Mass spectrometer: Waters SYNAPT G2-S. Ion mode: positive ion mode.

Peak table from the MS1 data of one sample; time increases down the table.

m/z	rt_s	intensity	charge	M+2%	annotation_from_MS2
487.189	442	2.6e3	-	-
180.102	445	7.5e3	-	-
259.132	450	1.0e4	-	-
277.143	450	7.3e3	-	-
231.138	450	5.4e3	-	-
493.277	450	2.7e3	-	-
317.174	454	1.5e4	-	-	C19H25O4+
463.233	454	3.7e3	-	-
515.282	454	3.7e3	-	-
449.251	454	2.6e3	1	-
350.255	458	3.3e3	1	-
317.136	458	2.6e3	-	-
316.321	465	6.5e3	-	-
435.199	470	1.5e4	-	-
258.280	470	4.2e3	-	-
457.180	470	2.4e3	-	-
503.224	478	5.3e3	1	-
337.105	482	3.7e4	-	-
359.240	486	4.3e4	1	-
307.188	486	4.7e3	-	-
332.331	490	5.8e3	-	-
139.988	490	2.9e3	-	-
241.177	493	4.1e3	-	-
235.170	506	1.3e4	-	-
289.154	506	5.8e3	-	-
365.136	514	5.2e4	1	3
269.208	518	1.2e4	-	-
335.219	518	8.3e3	-	-
313.234	518	4.8e3	-	-
335.125	521	3.6e4	1	-
351.099	521	8.7e3	1	-
361.235	521	7.6e3	-	-
279.193	521	3.7e3	-	-
301.141	526	7.0e4	-	-
149.024	526	2.4e3	-	-
283.224	538	6.1e3	-	-
228.232	538	3.6e3	-	-
327.251	538	2.6e3	-	-
311.218	538	2.6e3	-	-
331.224	543	2.3e4	-	-
